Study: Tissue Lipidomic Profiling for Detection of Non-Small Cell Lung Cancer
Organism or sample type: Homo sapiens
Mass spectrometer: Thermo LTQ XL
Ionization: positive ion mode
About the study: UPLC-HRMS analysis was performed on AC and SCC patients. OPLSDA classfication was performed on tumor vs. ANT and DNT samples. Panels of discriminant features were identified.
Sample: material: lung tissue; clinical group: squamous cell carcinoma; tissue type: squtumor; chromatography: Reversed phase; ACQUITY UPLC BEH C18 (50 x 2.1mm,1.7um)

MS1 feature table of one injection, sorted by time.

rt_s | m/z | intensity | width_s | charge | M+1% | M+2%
456 | 327.0780 | 2.2e6 | 12 | - | - | -
456 | 364.2608 | 2.2e6 | 15 | - | - | -
456 | 746.5097 | 1.7e6 | 17 | 1 | 73 | -
456 | 868.6505 | 1.3e6 | 18 | - | - | -
456 | 228.1957 | 8.3e5 | 9 | - | - | -
457 | 658.5398 | 6.6e6 | 14 | 1 | 45 | -
457 | 719.6057 | 5.1e6 | 13 | 1 | 50 | -
457 | 328.3207 | 1.5e6 | 30 | - | - | -
457 | 764.6136 | 1.1e6 | 7 | - | - | -
457 | 118.0864 | 9.4e5 | 13 | - | - | -
458 | 930.6060 | 3.6e6 | 18 | - | - | -
458 | 313.2735 | 1.4e6 | 37 | - | - | -
458 | 122.0812 | 1.2e6 | 39 | - | - | -
459 | 484.2821 | 3.6e6 | 17 | - | - | -
459 | 502.4981 | 3.2e6 | 14 | 1 | 42 | -
459 | 913.6507 | 2.7e6 | 14 | 1 | 45 | -
459 | 361.2733 | 2.4e6 | 17 | - | - | -
459 | 773.5334 | 8.9e5 | 9 | - | - | -
459 | 266.2839 | 8.4e5 | 10 | - | - | -
460 | 560.5011 | 2.0e6 | 6 | - | - | -
460 | 781.5567 | 1.7e6 | 45 | - | - | -
460 | 610.5269 | 1.2e6 | 20 | - | - | -
460 | 116.0708 | 8.1e5 | 12 | - | - | -
461 | 777.5607 | 7.9e6 | 33 | - | - | -
461 | 889.5779 | 6.5e6 | 21 | 1 | 61 | -
461 | 264.2681 | 6.0e6 | 10 | - | - | -
461 | 1076.0309 | 3.1e6 | 7 | 1 | 91 | -
461 | 782.5990 | 2.8e6 | 13 | - | - | -
461 | 931.6085 | 2.7e6 | 18 | 1 | 38 | -
461 | 730.5381 | 1.6e6 | 40 | - | - | -
461 | 100.7325 | 9.0e5 | 8 | - | - | -
463 | 723.9953 | 9.0e5 | 15 | - | - | -
465 | 757.5523 | 2.0e6 | 20 | - | - | -
467 | 183.6395 | 5.7e6 | 17 | - | - | -
467 | 755.5392 | 4.5e6 | 20 | - | - | -
467 | 183.8904 | 2.0e6 | 19 | - | - | -
468 | 730.5730 | 8.1e5 | 14 | - | - | -
470 | 825.6198 | 1.1e6 | 8 | - | - | -
471 | 734.4814 | 5.3e6 | 17 | 1 | 42 | -
471 | 226.1201 | 1.4e6 | 13 | - | - | -
471 | 140.0106 | 6.7e5 | 12 | - | - | -
472 | 816.5630 | 5.2e6 | 18 | - | - | -
473 | 734.0222 | 3.0e6 | 19 | 1 | 43 | -
474 | 739.5822 | 1.1e6 | 12 | - | - | -
474 | 186.8512 | 6.5e5 | 13 | - | - | -
476 | 760.0112 | 2.7e6 | 10 | - | - | -
476 | 190.3942 | 2.1e6 | 35 | - | - | -
476 | 765.6015 | 1.4e6 | 18 | - | - | -
478 | 761.1689 | 2.6e6 | 13 | 3 | 76 | -
478 | 760.0246 | 2.5e6 | 21 | - | - | -
479 | 190.1434 | 4.8e6 | 31 | 2 | 15 | -
479 | 761.1431 | 2.4e6 | 10 | 2 | 149 | -
479 | 564.5342 | 1.5e6 | 16 | - | - | -
479 | 122.1257 | 7.8e5 | 18 | - | - | -
481 | 701.5297 | 7.0e6 | 23 | 1 | 33 | -
482 | 810.6807 | 4.6e6 | 18 | - | - | -
482 | 706.5744 | 2.2e6 | 23 | - | - | -
483 | 761.0221 | 1.4e6 | 25 | - | - | -
483 | 635.5429 | 1.1e6 | 16 | - | - | -
483 | 802.5756 | 8.7e5 | 9 | - | - | -
485 | 754.5683 | 1.2e6 | 14 | - | - | -
485 | 811.2323 | 9.1e5 | 15 | - | - | -
486 | 121.1224 | 7.8e6 | 7 | - | - | -
486 | 202.8979 | 1.2e6 | 25 | - | - | -
486 | 707.5769 | 1.0e6 | 16 | - | - | -
487 | 202.6470 | 1.9e6 | 28 | - | - | -
488 | 757.6223 | 6.7e6 | 25 | 1 | 42 | -
488 | 832.5818 | 1.9e6 | 55 | - | - | -
488 | 809.9814 | 9.7e5 | 17 | - | - | -
489 | 787.6660 | 1.2e6 | 9 | - | - | -
490 | 783.6379 | 6.7e6 | 20 | 1 | 54 | -
490 | 819.5730 | 1.5e6 | 21 | - | - | -
490 | 651.5328 | 1.0e6 | 22 | - | - | -
490 | 339.2891 | 8.9e5 | 8 | - | - | -
492 | 810.5206 | 3.5e6 | 27 | - | - | -
492 | 809.9659 | 9.7e5 | 16 | - | - | -
493 | 915.5964 | 3.7e6 | 30 | 1 | 56 | -
493 | 717.5231 | 1.5e6 | 25 | - | - | -
493 | 833.5835 | 1.5e6 | 12 | - | - | -
493 | 118.0864 | 7.7e5 | 13 | - | - | -
495 | 730.5381 | 2.5e6 | 20 | - | - | -
495 | 785.9911 | 1.4e6 | 12 | - | - | -
496 | 933.6264 | 5.5e6 | 35 | - | - | -
496 | 782.6043 | 3.8e6 | 18 | 1 | 31 | -
496 | 537.5358 | 1.5e6 | 33 | - | - | -
496 | 760.3689 | 9.5e5 | 10 | - | - | -
497 | 785.6419 | 1.4e6 | 12 | - | - | -
497 | 756.5863 | 1.3e6 | 20 | - | - | -
497 | 653.5513 | 1.2e6 | 16 | - | - | -
497 | 184.0775 | 1.1e6 | 43 | - | - | -
497 | 114.0916 | 9.0e5 | 18 | - | - | -
498 | 819.6068 | 6.4e6 | 24 | - | - | -
498 | 611.1839 | 1.4e6 | 24 | - | - | -
498 | 908.6090 | 1.2e6 | 6 | - | - | -
500 | 886.6333 | 1.5e6 | 59 | - | - | -
500 | 631.5575 | 1.3e6 | 14 | - | - | -
500 | 731.5401 | 9.5e5 | 8 | - | - | -
501 | 742.5734 | 3.2e6 | 37 | - | - | -
501 | 934.6292 | 1.9e6 | 27 | - | - | -
501 | 890.5835 | 1.8e6 | 37 | - | - | -
501 | 808.6210 | 1.1e6 | 10 | - | - | -
502 | 843.5815 | 2.4e6 | 23 | - | - | -
502 | 196.8980 | 1.9e6 | 33 | - | - | -
505 | 786.0012 | 2.6e6 | 13 | 1 | 51 | -
508 | 196.6472 | 4.5e6 | 31 | - | - | -
508 | 772.5828 | 4.4e6 | 35 | - | - | -
508 | 786.3737 | 1.7e6 | 5 | - | - | -
508 | 780.5517 | 1.5e6 | 30 | - | - | -
508 | 772.6167 | 1.0e6 | 13 | - | - | -
508 | 203.1511 | 8.4e5 | 28 | - | - | -
509 | 904.5892 | 7.5e6 | 42 | - | - | -
509 | 172.1330 | 1.8e6 | 23 | - | - | -
509 | 786.8497 | 1.4e6 | 8 | - | - | -
509 | 551.5032 | 1.3e6 | 23 | - | - | -
510 | 813.5437 | 2.0e6 | 30 | - | - | -
511 | 658.5407 | 5.0e6 | 22 | 1 | 62 | -
511 | 743.5776 | 2.3e6 | 31 | - | - | -
511 | 761.6605 | 2.1e6 | 13 | - | - | -
511 | 861.6168 | 1.5e6 | 18 | - | - | -
511 | 151.0613 | 1.1e6 | 48 | - | - | -
512 | 786.6616 | 6.8e6 | 40 | - | - | -
512 | 728.6017 | 4.2e6 | 17 | - | - | -
512 | 765.6435 | 1.1e6 | 7 | - | - | -
512 | 688.5274 | 1.0e6 | 15 | - | - | -
513 | 692.5216 | 8.1e6 | 23 | 1 | 62 | 13
513 | 728.5480 | 4.5e6 | 32 | - | - | -
513 | 764.5574 | 4.4e6 | 13 | - | - | -
513 | 888.5688 | 2.1e6 | 38 | - | - | -
513 | 122.1257 | 1.3e6 | 20 | - | - | -
513 | 663.5736 | 1.0e6 | 9 | - | - | -
515 | 664.4558 | 3.2e6 | 30 | - | - | -
515 | 880.5879 | 1.4e6 | 9 | - | - | -
515 | 738.6260 | 1.3e6 | 10 | - | - | -
515 | 867.5903 | 1.3e6 | 22 | - | - | -
515 | 741.5263 | 1.2e6 | 23 | - | - | -
515 | 786.3546 | 1.0e6 | 14 | - | - | -
516 | 824.6121 | 8.0e6 | 25 | 1 | 75 | -
516 | 660.5540 | 2.9e6 | 17 | - | - | -
516 | 729.6075 | 2.4e6 | 16 | - | - | -
516 | 775.5463 | 1.2e6 | 29 | - | - | -
516 | 339.2893 | 1.1e6 | 25 | - | - | -
517 | 758.6019 | 2.3e6 | 14 | - | - | -
517 | 542.5412 | 1.9e6 | 21 | - | - | -
517 | 313.2735 | 1.4e6 | 14 | - | - | -
517 | 762.5336 | 1.4e6 | 6 | - | - | -
517 | 452.3218 | 1.3e6 | 5 | - | - | -
517 | 754.5341 | 9.7e5 | 13 | - | - | -
518 | 846.6345 | 2.7e6 | 23 | - | - | -
518 | 634.5400 | 2.4e6 | 16 | - | - | -
518 | 341.3051 | 1.6e6 | 21 | - | - | -
518 | 844.6519 | 1.2e6 | 18 | - | - | -
518 | 611.1836 | 9.5e5 | 9 | - | - | -
519 | 684.5546 | 4.8e6 | 20 | 1 | 48 | -
519 | 806.5673 | 3.1e6 | 31 | - | - | -
519 | 756.5523 | 2.9e6 | 29 | - | - | -
519 | 765.5623 | 2.7e6 | 15 | - | - | -
519 | 806.6032 | 1.4e6 | 18 | - | - | -
519 | 808.6216 | 1.1e6 | 16 | - | - | -
520 | 721.5485 | 2.9e6 | 20 | - | - | -
520 | 826.6226 | 1.7e6 | 14 | - | - | -
520 | 711.5744 | 1.2e6 | 24 | - | - | -
520 | 729.5539 | 1.0e6 | 7 | - | - | -
520 | 665.4592 | 9.5e5 | 9 | - | - | -
522 | 865.5802 | 6.8e6 | 20 | - | - | -
522 | 754.6167 | 8.0e5 | 8 | - | - | -
523 | 761.1599 | 1.0e6 | 14 | - | - | -
523 | 661.5591 | 1.0e6 | 29 | - | - | -
524 | 883.6103 | 6.0e6 | 18 | 1 | 33 | -
524 | 577.5179 | 4.8e6 | 28 | - | - | -
524 | 681.4843 | 1.4e6 | 24 | - | - | -
525 | 764.5433 | 3.2e6 | 16 | - | - | -
525 | 653.5497 | 1.6e6 | 21 | - | - | -
525 | 184.0775 | 8.0e5 | 16 | - | - | -
526 | 866.5815 | 3.5e6 | 20 | - | - | -
526 | 522.5154 | 1.2e6 | 37 | - | - | -
526 | 851.6338 | 9.8e5 | 13 | - | - | -
527 | 578.5223 | 2.1e6 | 30 | - | - | -
527 | 192.1354 | 1.7e6 | 25 | - | - | -
527 | 192.3865 | 9.6e5 | 21 | - | - | -
528 | 888.6464 | 7.8e6 | 30 | 1 | 53 | -
528 | 796.5765 | 7.2e6 | 24 | 1 | 25 | -
528 | 705.5851 | 3.2e6 | 40 | 1 | 28 | -
528 | 772.5641 | 3.0e6 | 16 | - | - | -
528 | 847.6384 | 2.0e6 | 23 | - | - | -
528 | 757.5543 | 1.6e6 | 40 | - | - | -
528 | 807.5725 | 1.5e6 | 40 | - | - | -
528 | 383.3303 | 1.1e6 | 18 | - | - | -
528 | 654.5532 | 8.8e5 | 16 | - | - | -
530 | 579.5339 | 2.6e6 | 18 | 1 | 51 | -
530 | 710.5704 | 2.2e6 | 27 | - | - | -
530 | 767.9721 | 1.1e6 | 12 | - | - | -
532 | 908.6223 | 2.7e6 | 17 | 1 | 81 | -
532 | 114.0915 | 6.8e5 | 13 | - | - | -
533 | 552.5350 | 4.3e6 | 17 | 1 | 44 | -
534 | 873.6558 | 9.7e5 | 7 | - | - | -
535 | 534.5242 | 2.9e6 | 21 | - | - | -
535 | 633.5718 | 6.1e5 | 9 | - | - | -
539 | 891.5944 | 1.4e6 | 14 | - | - | -
539 | 681.4848 | 7.2e5 | 10 | - | - | -
540 | 197.6367 | 6.1e5 | 7 | - | - | -
541 | 812.6954 | 2.8e6 | 35 | - | - | -
541 | 916.6685 | 1.4e6 | 5 | - | - | -
541 | 149.0233 | 8.8e5 | 12 | - | - | -
542 | 816.6269 | 2.6e6 | 21 | - | - | -
542 | 835.6670 | 1.7e6 | 15 | - | - | -
543 | 203.1511 | 1.3e6 | 31 | - | - | -
545 | 745.6206 | 5.1e6 | 22 | - | - | -
545 | 785.6509 | 1.5e6 | 25 | - | - | -
545 | 203.4019 | 6.6e5 | 20 | - | - | -
546 | 747.5620 | 3.3e6 | 44 | - | - | -
546 | 914.6614 | 3.2e6 | 18 | 1 | 77 | -
546 | 184.0687 | 9.7e5 | 12 | - | - | -
547 | 803.5762 | 1.5e6 | 25 | - | - | -
547 | 385.3495 | 6.9e5 | 10 | - | - | -
548 | 738.6236 | 9.1e5 | 9 | - | - | -
549 | 798.6570 | 1.9e6 | 13 | - | - | -
550 | 530.3241 | 1.6e6 | 20 | - | - | -
551 | 603.5336 | 6.7e6 | 35 | 1 | 48 | -
551 | 802.5750 | 3.0e6 | 28 | - | - | -
551 | 851.6335 | 1.3e6 | 27 | - | - | -
551 | 526.2928 | 1.2e6 | 28 | - | - | -
553 | 797.6541 | 3.4e6 | 10 | - | - | -
554 | 723.5985 | 5.9e6 | 28 | - | - | -
554 | 804.5751 | 3.5e6 | 21 | 1 | 56 | -
554 | 383.3305 | 9.3e5 | 20 | - | - | -
554 | 180.1447 | 6.8e5 | 25 | - | - | -
555 | 777.6066 | 2.3e6 | 29 | - | - | -
555 | 847.6384 | 1.2e6 | 17 | - | - | -
555 | 280.2634 | 1.1e6 | 16 | - | - | -
556 | 850.6311 | 2.3e6 | 35 | - | - | -
556 | 714.5421 | 1.5e6 | 38 | - | - | -
556 | 184.0687 | 1.0e6 | 34 | - | - | -
556 | 656.5688 | 8.9e5 | 10 | - | - | -
557 | 610.1837 | 1.3e6 | 30 | - | - | -
557 | 765.6439 | 9.0e5 | 9 | - | - | -
558 | 829.6782 | 4.9e6 | 27 | 1 | 60 | -
558 | 186.6486 | 1.3e6 | 30 | - | - | -
558 | 888.5678 | 1.0e6 | 24 | - | - | -
558 | 512.3134 | 8.3e5 | 12 | - | - | -
560 | 186.8994 | 7.1e5 | 17 | - | - | -
561 | 313.2734 | 2.8e6 | 24 | - | - | -
561 | 784.6205 | 1.2e6 | 12 | - | - | -
561 | 773.5837 | 1.0e6 | 22 | - | - | -
562 | 764.6396 | 1.8e6 | 37 | - | - | -
562 | 889.5782 | 1.2e6 | 21 | - | - | -
563 | 750.6178 | 1.5e6 | 27 | - | - | -
563 | 756.5499 | 1.3e6 | 22 | - | - | -
563 | 833.5864 | 9.4e5 | 13 | - | - | -
564 | 803.6618 | 1.4e6 | 29 | - | - | -
565 | 836.5474 | 9.2e5 | 24 | - | - | -
565 | 199.1524 | 6.4e5 | 9 | - | - | -
568 | 643.5294 | 2.0e6 | 21 | 1 | 62 | -
568 | 657.5799 | 1.3e6 | 17 | - | - | -
568 | 114.0915 | 1.2e6 | 83 | - | - | -
568 | 226.1201 | 9.8e5 | 22 | - | - | -
569 | 838.5568 | 3.8e6 | 30 | - | - | -
569 | 524.5400 | 2.7e6 | 15 | 1 | 40 | -
569 | 809.6230 | 2.0e6 | 21 | - | - | -
569 | 832.5826 | 1.7e6 | 30 | - | - | -
569 | 749.5319 | 1.5e6 | 42 | - | - | -
569 | 656.5690 | 1.4e6 | 27 | - | - | -
569 | 453.3244 | 8.4e5 | 7 | - | - | -
570 | 814.5619 | 6.8e6 | 33 | 1 | 50 | -
570 | 756.5791 | 4.6e6 | 29 | - | - | -
570 | 743.5417 | 1.3e6 | 34 | - | - | -
570 | 642.5827 | 1.2e6 | 19 | - | - | -
570 | 256.2632 | 9.9e5 | 41 | - | - | -
570 | 149.0233 | 6.9e5 | 9 | - | - | -
571 | 802.6217 | 6.6e6 | 35 | 1 | 23 | -
571 | 631.5652 | 4.8e6 | 41 | 1 | 47 | -
571 | 742.5729 | 2.7e6 | 38 | 1 | 55 | -
571 | 636.5457 | 2.5e6 | 24 | - | - | -
571 | 819.6081 | 2.1e6 | 35 | - | - | -
571 | 354.3363 | 1.2e6 | 14 | - | - | -
572 | 704.5779 | 7.5e6 | 95 | - | - | -
572 | 804.5892 | 4.3e6 | 26 | - | - | -
572 | 889.6502 | 4.1e6 | 20 | - | - | -
572 | 775.6312 | 2.1e6 | 35 | - | - | -
572 | 740.5216 | 1.8e6 | 49 | - | - | -
572 | 681.4837 | 1.7e6 | 20 | - | - | -
572 | 765.6438 | 1.6e6 | 20 | - | - | -
572 | 907.6080 | 1.5e6 | 39 | - | - | -
572 | 617.5137 | 1.5e6 | 27 | - | - | -
572 | 940.6786 | 1.2e6 | 15 | - | - | -
572 | 846.6003 | 1.0e6 | 13 | - | - | -
572 | 734.5012 | 1.0e6 | 17 | - | - | -
573 | 740.5572 | 3.0e6 | 22 | - | - | -
573 | 909.6239 | 1.6e6 | 17 | - | - | -
573 | 151.0613 | 1.1e6 | 37 | - | - | -
573 | 116.0707 | 1.0e6 | 29 | - | - | -
575 | 818.6072 | 3.6e6 | 27 | - | - | -
575 | 738.6236 | 1.2e6 | 35 | - | - | -
575 | 933.6250 | 1.1e6 | 31 | - | - | -
576 | 888.6466 | 7.3e6 | 23 | - | - | -
576 | 732.5888 | 5.2e6 | 19 | 1 | 59 | -
576 | 706.5372 | 4.5e6 | 55 | 1 | 41 | -
576 | 807.5712 | 1.3e6 | 23 | - | - | -
576 | 341.3050 | 1.3e6 | 64 | - | - | -
577 | 764.5590 | 4.4e6 | 22 | 1 | 67 | -
577 | 867.6561 | 2.8e6 | 16 | - | - | -
578 | 827.6301 | 4.4e6 | 27 | - | - | -
578 | 872.6525 | 1.5e6 | 28 | - | - | -
578 | 793.5939 | 1.4e6 | 35 | - | - | -
578 | 847.6399 | 1.1e6 | 24 | - | - | -
578 | 844.6525 | 9.7e5 | 20 | - | - | -
578 | 528.3086 | 9.0e5 | 27 | - | - | -
578 | 183.6395 | 7.3e5 | 14 | - | - | -
579 | 820.5836 | 5.8e6 | 20 | 1 | 55 | -
579 | 550.5554 | 5.5e6 | 20 | 1 | 46 | -
579 | 860.6135 | 2.6e6 | 21 | 1 | 63 | -
579 | 630.5530 | 2.5e6 | 43 | - | - | -
579 | 839.5654 | 1.5e6 | 11 | - | - | -
579 | 868.6046 | 9.0e5 | 9 | - | - | -
580 | 686.5712 | 7.9e6 | 33 | 1 | 55 | -
580 | 706.5920 | 1.2e6 | 41 | - | - | -
580 | 663.5719 | 1.0e6 | 23 | - | - | -
582 | 808.6208 | 4.0e6 | 27 | - | - | -
582 | 827.6668 | 3.3e6 | 23 | 1 | 45 | -
582 | 654.5529 | 1.5e6 | 7 | - | - | -
582 | 828.6349 | 1.1e6 | 13 | - | - | -
582 | 209.6549 | 1.1e6 | 23 | - | - | -
582 | 888.5691 | 8.4e5 | 7 | - | - | -
582 | 578.5221 | 7.8e5 | 18 | - | - | -
582 | 454.2922 | 6.9e5 | 12 | - | - | -
583 | 384.3468 | 4.9e6 | 58 | - | - | -
583 | 658.5406 | 1.2e6 | 14 | - | - | -
583 | 102.1281 | 8.0e5 | 24 | - | - | -
584 | 720.5512 | 1.7e6 | 19 | - | - | -
584 | 741.5597 | 8.7e5 | 40 | - | - | -
584 | 128.0706 | 7.5e5 | 23 | - | - | -
584 | 284.2947 | 6.0e5 | 9 | - | - | -
585 | 653.5499 | 1.9e6 | 34 | - | - | -
585 | 798.5910 | 1.4e6 | 19 | - | - | -
585 | 383.3304 | 8.8e5 | 22 | - | - | -
585 | 868.6555 | 6.3e5 | 12 | - | - | -
586 | 102.0917 | 4.0e6 | 11 | - | - | -
586 | 713.5901 | 1.2e6 | 26 | - | - | -
586 | 741.5258 | 1.1e6 | 38 | - | - | -
587 | 774.5415 | 2.8e6 | 22 | 1 | 66 | -
587 | 778.6495 | 1.2e6 | 37 | - | - | -
587 | 485.2860 | 1.1e6 | 22 | - | - | -
587 | 886.6286 | 8.7e5 | 7 | - | - | -
589 | 752.6165 | 2.7e6 | 20 | - | - | -
589 | 274.2738 | 9.4e5 | 31 | - | - | -
589 | 144.1017 | 8.7e5 | 6 | - | - | -
590 | 339.3450 | 2.9e6 | 59 | - | - | -
590 | 392.2921 | 1.4e6 | 27 | - | - | -
591 | 484.2819 | 3.1e6 | 23 | - | - | -
591 | 188.1368 | 1.6e6 | 23 | - | - | -
591 | 688.5786 | 1.2e6 | 36 | - | - | -
592 | 502.2924 | 6.4e6 | 24 | - | - | -
592 | 847.6889 | 4.8e6 | 20 | - | - | -
592 | 612.5431 | 3.2e6 | 22 | - | - | -
592 | 480.3083 | 2.9e6 | 21 | 1 | 39 | -
592 | 792.5902 | 2.1e6 | 23 | - | - | -
592 | 575.5033 | 1.3e6 | 20 | - | - | -
592 | 228.1957 | 1.0e6 | 50 | - | - | -
592 | 269.2108 | 7.3e5 | 23 | - | - | -
592 | 752.0092 | 7.1e5 | 5 | - | - | -
593 | 118.0864 | 1.2e6 | 27 | - | - | -
593 | 849.6947 | 1.0e6 | 15 | - | - | -
593 | 753.1248 | 9.9e5 | 14 | - | - | -
593 | 383.3306 | 8.9e5 | 24 | - | - | -
593 | 364.2608 | 7.5e5 | 20 | - | - | -
594 | 774.6284 | 7.2e6 | 36 | - | - | -
594 | 712.5868 | 2.7e6 | 28 | - | - | -
594 | 752.6497 | 1.3e6 | 12 | - | - | -
594 | 615.4964 | 9.0e5 | 8 | - | - | -
594 | 369.4285 | 7.8e5 | 7 | - | - | -
594 | 314.2771 | 7.2e5 | 12 | - | - | -
596 | 874.6679 | 3.2e6 | 20 | - | - | -
596 | 361.2735 | 2.1e6 | 26 | 1 | 38 | -
596 | 657.5813 | 1.9e6 | 27 | - | - | -
596 | 188.3877 | 8.4e5 | 20 | - | - | -
596 | 149.0232 | 7.6e5 | 20 | - | - | -
596 | 870.6673 | 7.3e5 | 7 | - | - | -
597 | 810.6315 | 2.2e6 | 20 | 1 | 51 | -
597 | 934.6358 | 1.8e6 | 22 | 1 | 49 | -
597 | 503.2962 | 1.6e6 | 35 | - | - | -
597 | 900.6837 | 1.1e6 | 7 | - | - | -
597 | 354.3367 | 8.8e5 | 10 | - | - | -
597 | 751.9935 | 7.7e5 | 5 | - | - | -
598 | 848.6925 | 2.9e6 | 16 | - | - | -
598 | 852.6465 | 1.8e6 | 37 | 1 | 61 | -
598 | 462.2976 | 1.7e6 | 23 | - | - | -
598 | 752.4689 | 1.3e6 | 19 | - | - | -
598 | 613.5476 | 1.0e6 | 22 | - | - | -
598 | 866.5882 | 8.2e5 | 9 | - | - | -
599 | 734.6031 | 7.0e6 | 15 | 1 | 43 | -
599 | 720.5506 | 1.6e6 | 21 | 1 | 70 | -
599 | 916.6773 | 1.4e6 | 20 | - | - | -
599 | 731.5715 | 9.4e5 | 15 | - | - | -
600 | 561.5235 | 2.9e6 | 23 | 1 | 45 | -
600 | 875.6711 | 2.8e6 | 13 | - | - | -
600 | 339.2892 | 2.7e6 | 26 | - | - | -
600 | 805.5910 | 2.3e6 | 17 | - | - | -
600 | 385.3500 | 1.7e6 | 16 | - | - | -
600 | 337.2734 | 1.6e6 | 20 | - | - | -
600 | 869.6087 | 9.8e5 | 10 | - | - | -
600 | 775.5693 | 9.8e5 | 8 | - | - | -
